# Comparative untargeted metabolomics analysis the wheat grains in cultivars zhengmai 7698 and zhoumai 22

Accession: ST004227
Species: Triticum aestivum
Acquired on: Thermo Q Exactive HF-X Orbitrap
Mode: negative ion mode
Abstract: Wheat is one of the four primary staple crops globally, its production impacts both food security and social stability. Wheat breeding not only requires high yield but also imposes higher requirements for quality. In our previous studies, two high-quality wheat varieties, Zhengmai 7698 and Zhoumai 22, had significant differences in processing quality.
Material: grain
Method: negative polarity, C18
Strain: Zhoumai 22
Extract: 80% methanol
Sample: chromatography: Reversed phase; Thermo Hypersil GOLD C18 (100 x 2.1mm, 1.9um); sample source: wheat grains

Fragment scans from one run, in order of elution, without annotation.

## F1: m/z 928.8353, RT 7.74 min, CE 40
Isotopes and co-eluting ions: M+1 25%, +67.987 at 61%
Major, 20-50%	237.2567 445.8176 710.2549
Dominant, above 50% of base peak	300.9704 301.0137

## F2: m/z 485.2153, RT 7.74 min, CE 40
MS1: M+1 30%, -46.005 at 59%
Minor, 5-20%	54.0073 54.0493 189.1272 292.8051 365.3141
Major, 20-50%	373.2438
Dominant, above 50% of base peak	300.9687 301.0126 417.2279

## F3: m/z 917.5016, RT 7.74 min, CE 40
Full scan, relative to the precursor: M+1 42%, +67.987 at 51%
Major, 20-50%	193.0478
Dominant, above 50% of base peak	159.1682 301.0070 328.8442 401.7661

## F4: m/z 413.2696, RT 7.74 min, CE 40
Minor, 5-20%	65.9656 78.9582 106.9668 240.9935 263.0690 330.3230 369.2866 372.9948 392.9989
Major, 20-50%	300.9683 301.0129
Dominant, above 50% of base peak	413.2687

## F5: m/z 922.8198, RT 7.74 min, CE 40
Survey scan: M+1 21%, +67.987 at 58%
Major, 20-50%	64.0735 94.9611 300.8913 570.0229 710.3205
Dominant, above 50% of base peak	300.9586 301.0109

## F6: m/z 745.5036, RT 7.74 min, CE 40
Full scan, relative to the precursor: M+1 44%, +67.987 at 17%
Trace, below 5%	300.9663 391.2320 507.0049
Minor, 5-20%	78.9577 152.9952 301.0087 745.5094
Major, 20-50%	213.7986 255.2332
Dominant, above 50% of base peak	279.2330

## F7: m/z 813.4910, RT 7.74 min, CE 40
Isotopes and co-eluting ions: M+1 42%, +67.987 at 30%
Minor, 5-20%	67.0068
Major, 20-50%	255.2363 279.2362 300.9914
Dominant, above 50% of base peak	216.2559

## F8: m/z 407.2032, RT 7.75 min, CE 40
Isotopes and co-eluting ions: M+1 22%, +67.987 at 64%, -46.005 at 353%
Minor, 5-20%	109.1381 152.9970 339.2552 344.3933 386.9968
Major, 20-50%	339.2187
Dominant, above 50% of base peak	112.9846 271.2280 300.9930

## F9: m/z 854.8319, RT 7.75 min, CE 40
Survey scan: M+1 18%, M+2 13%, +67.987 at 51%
Minor, 5-20%	63.9151 196.8745 207.0381 276.2764 343.1797 356.2887 576.8264 663.7976
Major, 20-50%	301.0048
Dominant, above 50% of base peak	214.7832 214.8099

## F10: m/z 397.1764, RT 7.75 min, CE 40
Minor, 5-20%	78.9584 90.9331 102.9565 146.9241 192.9293 205.1616 220.0774 229.0482 316.9857 356.9840 376.9907 381.1131
Major, 20-50%	300.9952 351.1707
Dominant, above 50% of base peak	167.0871 213.9078

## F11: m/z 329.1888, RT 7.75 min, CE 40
Major, 20-50%	90.1225 271.2307 323.7505
Dominant, above 50% of base peak	90.9331 146.9231 192.9305 221.7427 240.9922 268.9849 288.9909 300.9968 309.0010

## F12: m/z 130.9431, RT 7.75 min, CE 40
Dominant, above 50% of base peak	62.2918 71.9063 73.3743 104.0425 108.9431
